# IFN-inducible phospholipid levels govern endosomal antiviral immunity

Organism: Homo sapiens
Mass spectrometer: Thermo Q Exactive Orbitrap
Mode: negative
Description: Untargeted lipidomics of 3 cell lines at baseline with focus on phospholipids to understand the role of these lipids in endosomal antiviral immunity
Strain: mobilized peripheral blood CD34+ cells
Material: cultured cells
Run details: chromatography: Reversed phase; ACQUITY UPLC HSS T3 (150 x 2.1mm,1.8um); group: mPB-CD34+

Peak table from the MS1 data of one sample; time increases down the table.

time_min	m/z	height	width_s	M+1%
10.32	208.935	8.2e3	46	-
10.32	404.106	7.7e3	21	-
10.35	389.280	3.5e4	4	-
10.35	436.231	3.3e4	7	-
10.35	441.255	2.9e4	7	-
10.35	685.403	2.8e4	6	-
10.35	423.228	2.8e4	6	-
10.35	431.196	2.5e4	14	-
10.35	807.593	2.4e4	121	-
10.35	462.202	2.3e4	6	-
10.35	465.177	2.3e4	7	-
10.35	799.492	2.0e4	8	-
10.35	447.208	2.0e4	6	-
10.35	463.200	1.7e4	7	-
10.35	501.244	1.6e4	10	-
10.35	527.216	1.6e4	8	-
10.35	528.214	1.5e4	6	-
10.35	683.317	1.5e4	114	-
10.35	432.195	1.4e4	10	-
10.35	232.925	1.3e4	130	-
10.35	575.240	1.2e4	48	-
10.35	646.296	1.2e4	8	-
10.35	802.601	1.0e4	75	-
10.35	162.019	1.0e4	181	-
10.35	551.196	9.7e3	67	-
10.35	761.519	9.2e3	18	-
10.35	553.179	9.2e3	15	-
10.35	451.310	8.4e3	16	-
10.35	440.154	8.4e3	7	-
10.35	342.200	8.1e3	12	-
10.35	446.358	7.9e3	21	-
10.37	561.225	3.2e4	81	-
10.37	842.676	2.6e4	19	-
10.37	845.651	2.1e4	23	-
10.37	829.665	1.6e4	19	-
10.37	673.483	1.1e4	10	-
10.37	196.994	9.8e3	135	-
10.39	162.934	1.3e4	119	-
10.39	900.597	8.9e3	44	-
10.39	173.082	7.8e3	77	-
10.46	383.355	1.4e4	14	-
10.46	267.198	9.3e3	32	-
10.48	497.301	2.1e4	13	-
10.48	387.116	1.0e4	56	-
10.48	874.657	8.8e3	19	-
10.48	563.223	7.2e3	13	-
10.51	716.526	7.5e3	35	-
10.51	560.312	7.3e3	14	-
10.51	817.578	6.7e3	10	-
10.53	276.993	1.3e4	138	-
10.53	209.004	1.1e4	24	-
10.53	861.646	9.8e3	36	-
10.53	288.949	8.9e3	31	-
10.53	190.099	8.8e3	11	-
10.53	758.574	8.5e3	32	-
10.53	154.087	7.9e3	17	-
10.55	422.081	8.1e3	29	-
10.55	289.947	7.9e3	21	-
10.55	151.087	7.7e3	6	-
10.55	509.154	7.6e3	22	-
10.55	158.978	7.3e3	10	-
10.55	266.152	7.1e3	13	-
10.58	707.597	1.6e4	25	-
10.58	551.196	7.6e3	15	-
10.58	571.340	7.0e3	19	-
10.60	690.608	1.1e4	13	-
10.60	797.594	6.8e3	7	-
10.62	205.962	1.4e4	326	-
10.62	599.252	1.0e4	100	-
10.62	535.388	9.4e3	91	-
10.62	655.566	9.1e3	14	-
10.62	656.397	8.1e3	13	-
10.62	324.156	7.4e3	11	-
10.62	203.033	7.4e3	11	-
10.62	204.925	6.6e3	19	-
10.62	161.894	6.4e3	8	-
10.65	745.562	2.9e4	234	-
10.65	409.147	9.1e3	19	-
10.65	868.692	7.1e3	14	-
10.67	313.932	8.6e3	73	-
10.67	405.225	6.2e3	17	-
10.69	643.418	1.4e4	26	-
10.69	694.639	1.3e4	22	-
10.69	803.567	8.7e3	24	-
10.69	342.200	7.0e3	10	-
10.72	494.214	9.7e3	10	-
10.72	750.547	9.5e3	13	-
10.74	405.305	1.9e4	153	-
10.74	858.626	1.4e4	101	-
10.74	262.977	1.3e4	109	-
10.74	198.942	7.8e3	32	-
10.74	797.404	6.8e3	15	-
10.76	711.629	2.1e4	21	42
10.76	562.226	1.3e4	87	-
10.76	800.553	1.2e4	18	-
10.76	235.954	8.0e3	35	-
10.76	449.438	7.8e3	13	-
10.79	475.324	3.2e4	8	-
10.79	474.303	2.4e4	6	-
10.79	507.381	2.0e4	10	-
10.79	527.292	1.5e4	101	-
10.81	545.284	1.1e4	96	-
10.81	489.192	1.0e4	49	-
10.81	834.528	1.0e4	10	-
10.81	638.182	8.1e3	18	-
10.81	210.932	7.4e3	17	-
10.81	423.164	7.3e3	18	-
10.81	173.082	7.2e3	19	-
10.83	455.252	1.2e4	91	-
10.83	521.329	8.5e3	14	-
10.86	820.607	1.3e4	121	-
10.86	1198.792	1.1e4	14	-
10.86	445.213	8.3e3	18	-
10.86	556.226	8.3e3	24	-
10.86	776.585	7.4e3	11	-
10.88	842.632	9.7e3	61	-
10.90	700.531	1.8e4	158	-
10.90	465.326	1.5e4	79	-
10.90	541.308	1.2e4	61	-
10.90	219.978	1.0e4	106	-
10.90	420.325	9.5e3	56	-
10.93	788.584	1.3e4	117	-
10.93	1170.769	1.1e4	13	-
10.93	1465.973	9.7e3	49	-
10.95	813.542	3.4e4	61	-
10.95	529.391	2.7e4	6	-
10.95	1197.784	1.7e4	25	-
10.95	811.570	1.3e4	42	-
10.95	203.033	9.8e3	13	-
10.95	179.071	9.1e3	18	-
10.95	154.087	8.0e3	7	-
10.97	1134.792	1.9e4	18	73
10.97	693.481	1.5e4	20	-
10.97	481.286	1.1e4	77	-
10.97	249.893	1.0e4	10	-
10.97	681.581	9.1e3	10	-
10.99	544.282	3.3e4	77	-
10.99	796.551	3.2e4	53	-
10.99	439.285	1.2e4	40	-
10.99	465.129	1.2e4	38	-
10.99	344.980	1.0e4	40	-
10.99	621.192	7.7e3	13	-
11.02	814.543	1.8e4	50	-
11.02	726.548	1.6e4	166	-
11.02	496.309	1.3e4	10	-
11.02	437.109	1.3e4	71	-
11.02	831.633	1.2e4	8	-
11.02	623.449	9.3e3	22	-
11.02	324.156	9.2e3	29	-
11.04	791.560	3.3e4	57	-
11.04	810.567	2.5e4	46	-
11.04	762.568	1.5e4	119	-
11.04	510.351	1.0e4	38	-
11.04	249.154	9.0e3	31	-
11.04	223.935	8.9e3	49	-
11.06	847.630	2.5e4	190	-
11.06	702.547	2.2e4	36	-
11.06	797.554	1.7e4	43	-
11.06	501.376	1.5e4	21	-
11.06	257.926	9.6e3	49	-
11.06	878.556	7.7e3	10	-
11.06	467.306	7.5e3	10	-
11.09	619.464	9.1e3	13	-
11.09	898.518	8.6e3	15	-
11.09	209.004	8.5e3	13	-
11.09	844.660	8.4e3	28	-
11.09	747.569	8.4e3	10	-
11.09	643.322	8.1e3	21	-
11.09	238.949	7.5e3	14	-
11.11	806.592	2.3e4	136	-
11.11	817.618	2.2e4	100	-
11.13	279.165	9.4e3	10	-
11.13	423.163	9.3e3	19	-
11.13	778.564	9.3e3	6	-
11.13	803.567	8.0e3	15	-
11.16	792.562	1.5e4	50	-
11.16	851.614	1.1e4	89	-
11.16	900.597	1.1e4	53	-
11.16	703.551	9.7e3	15	-
11.16	716.526	9.6e3	10	-
11.16	164.895	8.4e3	15	-
11.18	850.605	1.1e4	93	-
11.18	861.645	8.8e3	8	-
11.20	822.575	1.3e4	121	-
11.20	750.546	1.2e4	25	-
11.20	845.614	1.1e4	53	-
11.23	970.531	3.0e4	7	-
11.23	967.557	2.8e4	6	-
11.23	395.132	8.5e3	10	-
11.25	835.539	3.4e4	7	49
11.25	201.906	2.5e4	257	-
11.27	854.600	1.4e4	21	-
11.27	332.272	1.1e4	18	-
11.27	796.593	9.5e3	74	-
11.30	495.306	3.3e4	11	-
11.32	519.178	9.4e3	17	-
11.34	213.016	1.1e4	77	-
11.34	237.951	9.2e3	61	-
11.37	425.112	1.4e4	91	-
11.37	773.538	1.3e4	6	-
11.37	163.087	1.1e4	21	-
11.39	369.129	3.1e4	275	-
11.39	383.145	2.3e4	280	-
11.39	379.282	2.2e4	201	-
11.39	665.358	1.8e4	177	-
11.39	821.569	1.6e4	99	-
11.39	393.297	1.6e4	142	-
11.39	1105.970	1.2e4	29	-
11.39	802.602	1.2e4	32	-
11.39	891.683	1.1e4	14	-
11.39	411.386	1.1e4	10	-
11.39	162.019	9.8e3	43	-
11.39	404.106	9.7e3	8	-
11.39	919.605	9.5e3	20	-
11.39	510.350	9.0e3	13	-
11.39	629.306	8.9e3	32	-
11.39	164.895	8.9e3	11	-
11.39	200.174	8.8e3	14	-
11.39	298.248	8.1e3	17	-
11.39	369.302	7.7e3	8	-
11.41	730.538	1.3e4	14	-
11.41	440.153	1.1e4	52	-
11.41	883.587	1.0e4	14	-
11.41	831.635	9.4e3	11	-
11.46	651.342	1.4e4	95	-
11.46	747.569	8.9e3	21	-
11.46	448.139	8.4e3	14	-
11.48	849.600	1.8e4	129	-
11.48	201.848	1.3e4	67	-
11.48	342.200	1.2e4	31	-
11.48	353.202	1.1e4	21	-
11.48	171.067	8.3e3	11	-
11.51	830.632	1.9e4	100	-
11.51	411.096	1.6e4	152	-
11.51	199.902	1.0e4	47	-
11.51	267.198	1.0e4	28	-
11.51	311.189	9.4e3	63	-
11.53	417.212	3.3e4	284	-
11.53	164.083	2.5e4	52	-
11.53	309.154	2.4e4	263	-
11.53	481.126	2.2e4	162	-
11.53	495.141	1.9e4	133	-
11.53	847.585	1.1e4	66	-
11.53	225.150	9.2e3	13	-
11.55	559.310	3.3e4	84	37
11.55	192.856	3.3e4	141	-
11.55	466.304	2.8e4	118	-
11.55	225.927	2.8e4	110	-
11.55	198.904	2.3e4	119	-
11.55	265.012	1.5e4	259	-
11.55	454.107	1.4e4	13	-
11.55	426.138	1.4e4	68	-
11.55	154.087	1.3e4	27	-
11.55	509.157	1.3e4	53	-
11.55	533.408	8.7e3	15	-
11.55	395.132	7.9e3	13	-
11.58	570.341	3.1e4	105	41
11.58	643.418	2.5e4	24	44
11.58	397.161	1.3e4	300	-
11.60	209.949	3.3e4	107	-
11.60	183.011	2.4e4	283	-
11.60	831.600	2.1e4	117	-
11.60	561.397	1.8e4	17	-
11.62	439.285	1.2e4	35	-
11.62	860.691	9.9e3	11	-
11.65	1422.959	1.7e4	29	-
11.65	631.350	1.7e4	88	-
11.65	1365.981	1.4e4	311	-
11.65	264.937	1.2e4	116	-
11.65	183.139	1.1e4	13	-
11.67	908.648	1.7e4	13	-
11.67	1395.938	1.1e4	18	-
11.67	796.598	9.3e3	15	-
11.69	735.458	2.1e4	25	56
11.69	607.366	2.0e4	84	-
11.69	483.329	1.9e4	139	-
11.69	314.169	1.6e4	268	-
11.69	939.682	1.5e4	68	-
11.69	808.596	1.3e4	74	-
11.69	760.622	1.2e4	11	-
11.71	299.150	3.4e4	256	-
11.71	764.583	2.6e4	179	-
11.71	483.154	2.0e4	270	-
11.71	747.494	1.6e4	18	-
11.71	883.585	1.4e4	210	-
11.71	701.597	1.3e4	42	-
11.71	646.296	1.2e4	88	-
11.71	371.126	9.7e3	45	-
11.74	691.540	3.5e4	197	-
11.74	637.420	3.4e4	236	-
11.74	473.284	2.9e4	36	-
11.74	341.207	2.7e4	273	-
11.74	337.186	2.2e4	262	-
11.74	1421.956	2.0e4	27	-
11.74	151.087	1.5e4	24	-
11.74	163.087	1.4e4	27	-
11.74	269.152	1.4e4	32	-
11.74	355.113	1.3e4	210	-
11.74	250.146	1.3e4	20	-
11.74	270.217	1.2e4	78	-
11.74	1105.972	1.2e4	24	-
11.74	299.160	1.2e4	117	-
11.74	167.082	1.1e4	35	-
11.74	316.922	9.8e3	21	-
11.76	327.192	3.2e4	275	-
11.76	178.098	2.7e4	53	-
11.76	190.099	1.8e4	80	-
11.76	742.542	1.6e4	124	-
11.76	718.336	1.6e4	123	-
11.76	176.083	1.4e4	75	-
11.76	847.654	1.2e4	14	-
11.76	537.324	1.1e4	56	-
11.76	437.109	1.1e4	11	-
11.76	703.416	1.0e4	27	-
11.78	482.335	1.6e4	137	-
11.78	782.572	1.4e4	259	-
11.78	640.591	1.3e4	7	-
11.78	151.051	1.3e4	109	-
11.78	158.893	1.2e4	50	-
11.78	697.387	1.1e4	29	-
11.78	683.317	9.8e3	18	-
11.81	313.176	3.3e4	268	-
11.81	780.596	2.8e4	32	-
11.81	189.861	2.5e4	109	-
11.81	197.907	2.4e4	86	-
11.81	584.357	2.1e4	112	-
11.81	657.582	1.7e4	8	-
11.81	798.534	1.4e4	8	-
11.81	799.608	1.2e4	42	-
11.81	625.471	1.1e4	14	-
11.81	716.527	1.1e4	33	-
11.81	850.649	1.1e4	14	-
11.83	705.556	3.3e4	201	-
11.83	1447.972	2.6e4	28	-
11.83	219.876	2.2e4	112	-
11.83	1008.717	2.0e4	10	63
11.83	673.397	1.9e4	149	59
11.83	1449.978	1.3e4	20	-
11.83	332.272	9.5e3	20	-
11.85	655.395	3.3e4	137	-
11.85	240.161	2.6e4	268	-
11.85	165.837	1.8e4	113	-
11.85	842.675	1.8e4	8	-
11.85	191.858	1.7e4	121	-
11.85	709.533	1.6e4	131	-
11.85	797.513	1.0e4	17	-
11.88	824.549	3.3e4	21	46
11.88	838.564	1.8e4	22	-
11.88	535.387	1.2e4	109	-
11.88	781.599	1.1e4	25	-
11.90	875.671	3.4e4	61	-
11.90	681.571	3.0e4	10	56
11.90	1448.975	2.6e4	25	-
11.90	760.383	2.4e4	117	-
11.90	220.873	1.6e4	103	-
11.90	778.394	1.5e4	99	-
11.90	925.667	1.4e4	47	-
11.90	556.226	1.2e4	159	-
11.90	491.323	1.2e4	174	-
11.90	645.533	1.2e4	46	-
11.90	704.563	1.1e4	17	-
11.90	325.166	9.4e3	46	-
11.90	1015.682	8.6e3	14	-
11.92	641.539	2.3e4	8	-
11.92	249.893	1.7e4	88	-
11.92	616.322	1.4e4	123	-
11.92	680.408	1.4e4	64	-
11.92	583.300	1.3e4	88	-
11.92	801.576	1.2e4	13	-
11.92	847.628	9.6e3	10	-
11.92	448.140	9.4e3	8	-
11.95	850.565	2.9e4	20	-
11.95	836.625	2.1e4	87	-
11.95	309.176	1.9e4	279	-
11.95	1379.995	1.2e4	17	-
11.95	440.153	1.2e4	28	-
11.95	197.118	1.0e4	60	-
11.95	489.192	8.8e3	25	-
11.97	719.538	1.5e4	13	-
11.97	214.190	1.1e4	11	-
11.97	182.964	9.6e3	20	-
11.97	295.229	9.5e3	14	-
11.97	839.565	9.4e3	11	-
11.97	758.411	8.3e3	14	-
11.99	848.652	2.8e4	64	67
11.99	323.170	2.8e4	265	-
11.99	795.598	2.2e4	183	-
11.99	755.466	1.7e4	234	-
11.99	353.217	1.5e4	244	-
11.99	861.644	1.3e4	59	-
11.99	409.147	1.2e4	89	-
11.99	841.539	1.1e4	14	-
11.99	203.033	9.8e3	18	-
12.02	642.381	3.1e4	160	45
12.02	798.604	2.8e4	50	-
12.02	249.154	1.3e4	121	-
12.02	722.670	1.1e4	10	-
12.02	162.034	9.1e3	266	-
12.02	820.597	8.0e3	10	-
12.04	171.885	2.3e4	117	-
